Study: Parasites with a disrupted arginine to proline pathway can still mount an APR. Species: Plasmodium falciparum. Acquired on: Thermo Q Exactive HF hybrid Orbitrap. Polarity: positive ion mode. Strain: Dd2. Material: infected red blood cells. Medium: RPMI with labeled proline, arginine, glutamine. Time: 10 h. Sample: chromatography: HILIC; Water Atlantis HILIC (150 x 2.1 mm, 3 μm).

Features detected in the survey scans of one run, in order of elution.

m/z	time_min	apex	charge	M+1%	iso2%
161.136	8.49	2.2e6	-	-	-
158.027	8.49	2.2e6	-	-	-
141.000	8.49	8.6e5	-	-	-
136.048	8.50	3.6e6	-	-	-
124.087	8.50	2.1e6	-	-	-
199.157	8.50	1.6e6	2	28	-
196.169	8.51	3.1e6	-	-	-
152.022	8.51	2.2e6	-	-	-
218.138	8.51	1.0e6	1	15	-
133.074	8.51	1.7e6	-	-	-
216.085	8.51	1.1e6	-	-	-
194.154	8.51	4.1e5	-	-	-
90.055	8.52	2.0e6	-	-	-
114.066	8.52	4.1e5	-	-	-
285.127	8.52	3.7e6	1	9	-
263.146	8.52	3.1e6	1	8	-
117.068	8.52	2.1e6	-	-	-
192.014	8.52	1.4e6	-	-	-
176.040	8.52	9.1e5	-	-	-
307.109	8.52	8.8e5	-	-	-
454.153	8.52	5.7e5	-	-	-
301.101	8.52	4.2e5	-	-	-
74.096	8.53	2.7e6	-	-	-
124.087	8.53	2.2e6	-	-	-
171.036	8.53	1.9e6	1	8	8
184.985	8.53	1.3e6	1	11	-
416.197	8.53	8.2e5	-	-	-
323.083	8.53	7.4e5	1	10	10
207.988	8.53	7.2e5	-	-	-
438.179	8.53	6.8e5	-	-	-
158.027	8.54	2.4e6	1	9	-
118.065	8.54	7.0e5	-	-	-
186.981	8.55	6.6e5	-	-	-
184.985	8.55	1.5e6	-	-	-
440.138	8.56	4.1e5	-	-	-
133.080	8.57	1.9e6	-	-	-
182.079	8.57	1.9e6	-	-	-
187.225	8.57	1.4e6	-	-	-
102.128	8.57	7.4e5	-	-	-
74.096	8.58	2.9e6	-	-	-
100.075	8.58	3.1e6	-	-	-
118.086	8.58	8.0e5	-	-	-
288.289	8.58	5.4e5	-	-	-
172.133	8.58	4.9e5	-	-	-
146.980	8.58	4.1e5	-	-	-
144.982	8.59	8.7e5	-	-	-
182.079	8.60	3.3e6	1	8	-
74.096	8.60	3.0e6	-	-	-
199.056	8.60	1.9e6	-	-	-
197.173	8.60	5.2e5	-	-	-
163.123	8.60	4.5e5	-	-	-
184.985	8.61	1.8e6	-	-	-
141.000	8.61	7.0e5	-	-	-
130.159	8.61	6.7e5	-	-	-
118.086	8.61	8.3e5	-	-	-
104.106	8.62	4.6e5	-	-	-
216.085	8.62	1.2e6	-	-	-
182.079	8.62	2.8e6	-	-	-
130.159	8.62	6.6e5	-	-	-
144.982	8.63	8.8e5	-	-	-
141.000	8.63	7.1e5	-	-	-
143.959	8.64	8.7e5	1	4	-
102.128	8.64	6.3e5	-	-	-
216.063	8.65	1.1e6	1	6	-
184.985	8.66	2.0e6	-	-	-
102.128	8.66	6.3e5	-	-	-
182.079	8.67	3.0e6	-	-	-
186.981	8.67	8.1e5	-	-	-
141.000	8.67	6.9e5	-	-	-
140.995	8.67	4.8e5	-	-	-
161.100	8.68	1.0e6	-	-	-
102.128	8.68	5.9e5	-	-	-
195.087	8.68	5.0e5	-	-	-
125.986	8.68	4.9e5	-	-	-
74.096	8.68	2.8e6	-	-	-
255.100	8.68	2.2e6	1	9	5
144.982	8.68	8.4e5	-	-	-
130.159	8.68	6.8e5	-	-	-
162.112	8.68	6.5e5	1	10	-
139.988	8.68	5.8e5	-	-	-
100.075	8.69	3.0e6	-	-	-
118.065	8.69	6.2e5	-	-	-
200.068	8.69	4.1e5	1	9	-
143.959	8.70	8.0e5	-	-	-
187.225	8.71	1.3e6	-	-	-
144.982	8.71	8.4e5	-	-	-
141.000	8.71	7.0e5	-	-	-
117.068	8.71	5.0e5	-	-	-
74.096	8.71	2.8e6	-	-	-
125.986	8.72	5.0e5	-	-	-
102.128	8.72	6.6e5	-	-	-
161.100	8.72	5.6e5	-	-	-
100.075	8.72	3.1e6	-	-	-
187.225	8.72	1.4e6	-	-	-
262.164	8.72	7.5e5	1	13	-
151.035	8.73	1.1e6	-	-	-
118.086	8.73	1.0e6	-	-	-
130.159	8.73	7.2e5	-	-	-
110.009	8.73	6.8e5	-	-	-
216.085	8.73	1.2e6	-	-	-
141.000	8.73	7.4e5	-	-	-
151.035	8.74	2.0e6	-	-	-
100.075	8.75	3.0e6	-	-	-
216.085	8.75	1.1e6	-	-	-
105.111	8.75	5.0e5	-	-	-
143.959	8.76	6.8e5	-	-	-
141.000	8.76	6.3e5	-	-	-
74.096	8.76	3.0e6	-	-	-
176.128	8.77	2.7e6	-	-	-
202.144	8.77	8.0e5	1	13	-
130.159	8.77	6.8e5	-	-	-
110.009	8.77	2.2e6	1	4	-
144.982	8.77	8.9e5	-	-	-
102.128	8.77	6.8e5	-	-	-
210.089	8.77	5.7e5	-	-	-
172.133	8.78	2.5e6	1	11	-
187.225	8.78	1.4e6	-	-	-
118.086	8.78	1.1e6	-	-	-
129.066	8.78	7.3e5	-	-	-
186.981	8.78	6.1e5	-	-	-
197.173	8.78	4.3e5	1	11	-
146.980	8.78	4.2e5	-	-	-
176.128	8.78	3.2e6	-	-	-
144.982	8.78	8.2e5	-	-	-
153.033	8.78	6.7e5	-	-	-
204.123	8.78	4.2e5	-	-	-
163.133	8.78	4.1e5	-	-	-
221.169	8.79	9.6e5	2	30	-
128.019	8.79	1.4e6	-	-	-
216.085	8.79	9.6e5	-	-	-
166.053	8.80	5.8e5	-	-	-
110.009	8.80	2.5e6	-	-	-
124.087	8.80	1.1e6	-	-	-
186.981	8.80	5.3e5	-	-	-
74.096	8.80	2.8e6	-	-	-
129.066	8.80	1.9e6	1	5	-
128.019	8.80	1.5e6	-	-	-
166.053	8.81	7.2e5	1	5	-
102.128	8.81	6.7e5	-	-	-
156.042	8.81	5.0e5	-	-	-
202.144	8.81	4.1e5	-	-	-
118.086	8.82	1.0e6	-	-	-
112.006	8.82	4.0e5	-	-	-
216.085	8.83	1.3e6	-	-	-
141.000	8.83	7.2e5	-	-	-
166.053	8.83	6.4e5	-	-	-
74.096	8.83	2.5e6	-	-	-
128.019	8.84	1.4e6	1	15	-
170.032	8.84	4.2e5	-	-	-
100.075	8.84	3.0e6	-	-	-
124.087	8.84	1.0e6	-	-	-
186.981	8.84	4.7e5	-	-	-
242.078	8.86	9.4e5	1	10	7
130.159	8.86	6.6e5	-	-	-
226.105	8.86	4.5e5	1	11	-
102.128	8.87	6.7e5	-	-	-
167.013	8.88	4.1e5	-	-	-
205.126	8.89	1.8e6	-	-	-
184.985	8.89	9.8e5	-	-	-
104.107	8.89	3.1e6	-	-	-
128.019	8.90	1.1e6	-	-	-
74.096	8.90	3.0e6	-	-	-
263.168	8.90	1.2e6	1	4	-
144.982	8.90	8.7e5	-	-	-
300.120	8.90	6.5e5	1	15	10
102.128	8.90	6.2e5	-	-	-
160.097	8.90	5.3e5	-	-	-
118.086	8.91	1.5e6	-	-	-
141.000	8.91	8.0e5	-	-	-
130.159	8.91	7.2e5	-	-	-
163.133	8.91	4.4e5	-	-	-
100.075	8.91	3.1e6	-	-	-
230.113	8.91	8.2e5	-	-	-
118.065	8.91	6.6e5	-	-	-
158.027	8.92	2.5e6	-	-	-
216.085	8.92	1.3e6	-	-	-
124.087	8.93	9.7e5	-	-	-
128.019	8.93	9.1e5	-	-	-
156.042	8.93	7.8e5	-	-	-
148.121	8.94	1.0e6	-	-	-
168.099	8.94	5.2e5	-	-	-
158.027	8.94	2.3e6	-	-	-
204.123	8.95	2.3e6	-	-	-
156.042	8.95	1.5e6	-	-	-
130.159	8.95	8.2e5	-	-	-
184.073	8.95	7.2e5	1	8	10
143.997	8.95	1.1e6	-	-	-
87.044	8.95	6.1e5	-	-	-
118.086	8.96	2.7e6	-	-	-
118.086	8.97	4.0e6	-	-	-
104.107	8.97	1.9e6	-	-	-
204.123	8.98	1.5e6	-	-	-
143.997	8.98	1.2e6	-	-	-
197.173	8.98	5.7e5	-	-	-
188.128	8.98	3.9e6	-	-	-
100.075	8.98	3.3e6	-	-	-
84.960	8.98	3.1e6	-	-	-
104.107	8.98	2.0e6	-	-	-
110.009	8.98	1.1e6	-	-	-
102.128	8.98	6.9e5	-	-	-
194.154	8.98	4.1e5	-	-	-
158.027	8.99	2.4e6	-	-	-
140.068	9.00	5.3e5	-	-	-
200.068	9.00	6.4e5	1	11	-
130.159	9.01	6.9e5	-	-	-
200.068	9.03	6.2e5	-	-	-
131.118	9.03	1.0e6	-	-	-
144.982	9.03	8.7e5	-	-	-
248.149	9.03	6.6e5	-	-	-
176.128	9.03	5.0e5	1	10	-
158.027	9.04	2.2e6	-	-	-
147.121	9.04	2.0e6	-	-	-
141.000	9.04	8.3e5	-	-	-
102.128	9.04	6.8e5	-	-	-
189.131	9.04	6.4e5	1	6	-
74.096	9.04	2.6e6	-	-	-
151.035	9.04	1.0e6	-	-	-
110.009	9.05	5.4e5	-	-	-
210.089	9.05	4.6e5	-	-	-
100.075	9.05	3.1e6	-	-	-
143.997	9.05	1.3e6	-	-	-
140.068	9.07	9.7e5	-	-	-
74.096	9.07	2.6e6	-	-	-
130.159	9.07	6.9e5	-	-	-
102.128	9.07	6.8e5	-	-	-
141.000	9.08	6.6e5	-	-	-
132.115	9.11	4.3e5	1	9	-
74.096	9.11	2.5e6	-	-	-
158.027	9.11	2.1e6	-	-	-
84.960	9.11	3.8e6	-	-	-
104.107	9.11	1.2e6	-	-	-
124.087	9.11	9.7e5	-	-	-
130.159	9.11	7.5e5	-	-	-
144.982	9.12	7.5e5	-	-	-
100.075	9.13	3.4e6	-	-	-
152.947	9.14	5.8e5	-	-	-
187.225	9.15	1.4e6	-	-	-
235.165	9.15	1.3e6	1	13	-
258.150	9.15	1.3e6	1	7	-
344.090	9.15	1.0e6	1	21	5
163.133	9.15	4.5e5	-	-	-
100.075	9.15	3.3e6	1	6	-
265.176	9.15	4.1e5	-	-	-
119.083	9.16	1.1e6	-	-	-
74.096	9.16	2.5e6	-	-	-
197.173	9.18	4.9e5	-	-	-
158.027	9.20	2.8e6	-	-	-
216.085	9.20	1.3e6	-	-	-
141.000	9.20	9.1e5	1	7	5
84.960	9.20	3.1e6	1	2	-
158.040	9.20	1.1e6	-	-	-
100.075	9.22	3.2e6	-	-	-
84.960	9.22	2.8e6	-	-	-
158.027	9.23	2.4e6	-	-	-
144.982	9.23	8.5e5	-	-	-
172.133	9.23	6.7e5	-	-	-
100.075	9.24	3.4e6	-	-	-
74.096	9.24	2.6e6	-	-	-
187.225	9.24	1.4e6	-	-	-
199.188	9.24	6.7e5	-	-	-
102.128	9.24	6.6e5	-	-	-
118.065	9.24	6.2e5	-	-	-
375.223	9.25	8.6e5	1	19	-
130.159	9.25	6.8e5	-	-	-
84.960	9.26	2.5e6	-	-	-
144.982	9.27	7.5e5	-	-	-
210.089	9.27	4.3e5	-	-	-
119.090	9.27	1.5e6	-	-	-
104.107	9.28	7.6e5	-	-	-
177.119	9.28	4.1e5	-	-	-
119.090	9.29	1.3e6	-	-	-
124.087	9.29	8.2e5	-	-	-
144.982	9.29	7.4e5	-	-	-
102.128	9.29	6.4e5	-	-	-
124.087	9.30	7.9e5	-	-	-
140.068	9.31	7.6e5	-	-	-
158.027	9.31	2.2e6	-	-	-
157.170	9.31	2.1e6	1	10	-
144.102	9.32	2.2e6	-	-	-
130.159	9.32	7.2e5	-	-	-
124.087	9.32	7.7e5	-	-	-
102.128	9.32	6.7e5	-	-	-
132.102	9.32	5.2e5	-	-	-
74.096	9.32	2.6e6	-	-	-
102.128	9.33	6.9e5	-	-	-
172.133	9.33	6.5e5	-	-	-
132.102	9.34	1.5e6	-	-	-
144.982	9.34	7.4e5	-	-	-
141.000	9.34	8.7e5	-	-	-
196.169	9.35	3.7e6	-	-	-
158.027	9.35	2.4e6	-	-	-
221.083	9.35	4.0e5	-	-	-
176.116	9.36	8.1e5	-	-	-
199.101	9.36	3.1e6	1	5	-
261.071	9.36	5.4e5	-	-	-
156.077	9.36	1.0e6	-	-	-
200.128	9.37	4.2e5	-	-	-
176.122	9.37	2.7e6	1	15	57
215.075	9.37	2.6e6	-	-	-
375.212	9.37	2.0e6	-	-	-
130.097	9.37	8.5e5	1	8	-
160.093	9.37	5.0e5	-	-	-
145.099	9.37	4.7e5	-	-	-
132.102	9.38	3.2e6	1	7	-
172.133	9.38	5.9e5	-	-	-
84.960	9.39	2.0e6	-	-	-
124.087	9.39	9.3e5	-	-	-
166.084	9.39	2.2e6	1	9	-
182.058	9.39	2.0e6	1	7	7
146.106	9.39	6.8e5	-	-	-
325.151	9.39	4.6e5	1	20	-
146.108	9.39	4.5e5	-	-	-
318.213	9.39	4.0e5	-	-	-
309.178	9.40	1.4e6	1	13	-
167.013	9.41	2.5e6	-	-	-
132.102	9.41	2.1e6	-	-	-
199.101	9.41	1.8e6	-	-	-
178.123	9.41	3.9e6	-	-	-
100.075	9.41	3.3e6	-	-	-
102.128	9.41	7.4e5	-	-	-
231.116	9.42	6.6e5	-	-	-
141.113	9.42	6.6e5	-	-	-
216.085	9.42	1.4e6	-	-	-
166.084	9.43	1.4e6	-	-	-
199.188	9.43	6.0e5	-	-	-
175.119	9.44	2.5e6	-	-	-
176.122	9.44	1.9e6	-	-	-
199.101	9.44	1.6e6	-	-	-
146.117	9.44	9.3e5	-	-	-
141.113	9.44	9.1e5	1	7	-
74.096	9.44	2.6e6	-	-	-
133.097	9.44	8.0e5	-	-	-
158.117	9.44	4.3e5	-	-	-
158.027	9.45	2.7e6	-	-	-
116.071	9.45	1.1e6	-	-	-
110.071	9.45	1.0e6	1	6	-
104.107	9.45	4.1e5	-	-	-
141.000	9.46	7.7e5	-	-	-
71.062	9.46	4.6e5	-	-	-
117.087	9.46	3.4e6	-	-	-
117.074	9.46	7.8e5	-	-	-
146.117	9.47	7.2e5	-	-	-
173.053	9.47	5.8e5	-	-	-
175.119	9.47	2.2e6	-	-	-
167.013	9.47	2.2e6	-	-	-
71.062	9.47	6.6e5	-	-	-
177.115	9.47	4.7e5	-	-	-
178.122	9.47	3.3e6	-	-	-
133.097	9.47	2.2e6	-	-	-
199.101	9.47	1.5e6	-	-	-
178.058	9.47	8.6e5	-	-	-
115.087	9.48	5.5e5	-	-	-
197.173	9.48	5.0e5	-	-	-
157.079	9.48	2.0e6	1	5	-
233.160	9.48	2.0e6	1	11	-
116.071	9.48	1.9e6	-	-	-
117.074	9.48	1.3e6	1	5	53
177.115	9.48	4.2e5	-	-	-
133.097	9.49	2.1e6	-	-	-
136.101	9.49	9.2e5	-	-	-
130.159	9.49	7.2e5	-	-	-
134.100	9.49	4.8e5	1	7	-
74.096	9.49	2.2e6	-	-	-
173.053	9.49	7.9e5	-	-	-
179.061	9.50	6.2e5	1	4	-
100.075	9.50	3.0e6	-	-	-
110.071	9.50	9.0e5	-	-	-
176.122	9.50	8.8e5	-	-	-
178.123	9.51	1.6e6	-	-	-
136.101	9.51	7.1e5	-	-	-
124.087	9.51	6.6e5	-	-	-
156.042	9.51	4.2e5	1	7	-
167.013	9.52	2.0e6	-	-	-
157.079	9.52	1.7e6	-	-	-
102.128	9.52	6.5e5	-	-	-
146.117	9.52	6.0e5	-	-	-
131.118	9.52	7.1e5	-	-	-
136.101	9.52	7.1e5	-	-	-
146.117	9.53	5.3e5	-	-	-
130.086	9.54	8.8e5	-	-	-
124.087	9.54	7.7e5	-	-	-
141.000	9.54	7.1e5	-	-	-
102.128	9.54	6.3e5	-	-	-
175.119	9.55	9.9e5	-	-	-
125.986	9.55	3.9e6	-	-	-
133.097	9.55	1.2e6	-	-	-
124.087	9.55	7.9e5	-	-	-
117.087	9.56	3.5e6	1	4	-
100.075	9.56	3.1e6	-	-	-
116.071	9.56	1.2e6	-	-	-
178.058	9.56	7.0e5	-	-	-
187.225	9.56	1.4e6	-	-	-
175.119	9.57	1.1e6	-	-	-
215.075	9.57	1.3e6	-	-	-
102.128	9.57	6.9e5	-	-	-
191.076	9.57	6.0e5	1	9	-
173.053	9.57	5.7e5	-	-	-
100.075	9.58	3.0e6	-	-	-
141.000	9.58	7.0e5	-	-	-
144.982	9.58	5.9e5	-	-	-
